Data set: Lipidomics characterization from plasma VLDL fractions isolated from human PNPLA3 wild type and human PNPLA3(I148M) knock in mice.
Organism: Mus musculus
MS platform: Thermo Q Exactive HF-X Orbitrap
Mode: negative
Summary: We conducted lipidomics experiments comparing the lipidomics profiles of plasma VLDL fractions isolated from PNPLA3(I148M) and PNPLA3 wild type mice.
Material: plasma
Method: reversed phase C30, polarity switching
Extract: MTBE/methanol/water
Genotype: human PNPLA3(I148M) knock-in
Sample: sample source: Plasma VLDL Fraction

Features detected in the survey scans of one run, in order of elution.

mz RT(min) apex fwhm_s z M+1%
540.9238 6.50 1.4e5 18 - -
456.8981 6.50 1.3e5 37 - -
522.9103 6.50 1.1e5 10 - -
396.8916 6.50 1.1e5 21 - -
508.8934 6.50 1.0e5 24 - -
587.9065 6.50 1.0e5 18 - -
532.9313 6.50 1.0e5 10 - -
666.8442 6.50 1.0e5 18 - -
490.8589 6.50 9.5e4 45 - -
504.8772 6.50 9.0e4 30 - -
494.8530 6.50 7.8e4 59 - -
602.9169 6.50 7.5e4 4 - -
301.5260 6.50 6.8e4 16 - -
542.8290 6.50 6.4e4 6 - -
520.9126 6.51 2.8e5 90 - -
652.8284 6.51 2.2e5 24 - -
550.9453 6.51 2.2e5 26 - -
640.8104 6.51 2.2e5 33 - -
536.8643 6.51 2.0e5 26 - -
616.8702 6.51 1.8e5 20 - -
534.9318 6.51 1.5e5 28 1 34
554.9392 6.51 1.3e5 10 - -
670.8386 6.51 1.3e5 19 - -
492.8561 6.51 1.1e5 31 - -
506.8970 6.53 2.5e5 40 - -
484.9550 6.53 2.0e5 11 - -
472.9362 6.53 1.7e5 29 - -
514.9218 6.53 1.7e5 23 - -
500.9067 6.53 1.6e5 43 - -
586.8382 6.53 1.6e5 28 - -
556.8712 6.53 1.4e5 9 - -
486.9523 6.53 1.3e5 28 - -
574.8189 6.53 1.0e5 12 - -
619.8707 6.53 1.0e5 18 - -
542.8536 6.53 9.9e4 39 - -
571.8936 6.53 8.9e4 46 - -
505.9036 6.53 8.6e4 28 - -
590.8321 6.53 8.1e4 23 - -
686.7889 6.53 8.1e4 5 - -
255.2332 6.53 7.6e4 6 - -
530.9347 6.53 6.4e4 8 - -
638.8741 6.53 6.4e4 13 - -
458.8949 6.54 1.3e5 21 - -
600.9193 6.54 1.1e5 21 - -
346.9974 6.54 8.4e4 32 - -
660.8177 6.54 7.4e4 22 - -
248.9062 6.56 2.8e5 4 - -
376.0680 6.56 9.7e4 12 - -
623.8653 6.57 9.9e4 37 - -
585.9098 6.57 9.0e4 33 - -
357.9047 6.57 7.0e4 11 - -
612.8390 6.57 6.8e4 19 - -
339.9046 6.59 1.8e5 287 - -
688.9583 6.59 7.2e4 19 - -
354.3022 6.60 1.3e5 6 - -
548.8831 6.60 8.3e4 59 - -
519.9194 6.60 7.1e4 16 - -
668.8417 6.62 1.3e5 16 - -
626.8558 6.62 9.1e4 12 - -
602.9167 6.62 7.9e4 14 - -
844.9485 6.63 1.4e5 17 - -
506.8722 6.63 9.8e4 46 - -
566.8931 6.63 8.2e4 14 - -
212.9648 6.63 7.6e4 13 - -
299.0981 6.63 7.1e4 13 - -
568.8929 6.65 2.8e5 19 - -
634.8806 6.65 1.9e5 13 - -
466.9451 6.65 1.3e5 32 - -
548.9482 6.65 1.2e5 29 - -
584.8411 6.65 1.2e5 26 - -
644.8047 6.65 1.1e5 27 - -
656.8231 6.66 2.9e5 73 - -
470.9394 6.66 2.8e5 28 - -
610.8429 6.66 1.6e5 25 - -
632.8832 6.66 1.3e5 19 - -
621.8679 6.66 1.3e5 19 - -
325.1846 6.66 1.2e5 49 - -
588.8353 6.66 1.1e5 29 - -
281.2494 6.66 9.3e4 8 - -
460.8920 6.66 8.7e4 51 - -
472.9115 6.66 8.4e4 13 - -
508.8696 6.66 7.2e4 16 - -
468.9422 6.68 2.7e5 67 - -
550.8806 6.68 2.2e5 42 - -
688.7871 6.68 1.3e5 26 - -
256.9554 6.68 9.2e4 48 - -
692.7815 6.68 8.8e4 27 - -
250.9806 6.68 7.6e4 69 - -
838.9494 6.68 7.0e4 11 - -
285.9093 6.68 6.9e4 11 - -
686.7903 6.68 6.3e4 19 - -
249.9640 6.69 1.1e5 8 - -
650.8319 6.69 8.7e4 26 - -
280.0899 6.69 7.2e4 4 - -
284.9429 6.69 7.0e4 7 - -
224.9873 6.71 1.3e5 35 - -
384.9487 6.71 8.2e4 12 - -
247.7948 6.71 7.8e4 19 - -
672.8358 6.71 7.7e4 13 - -
353.9550 6.74 7.3e4 37 - -
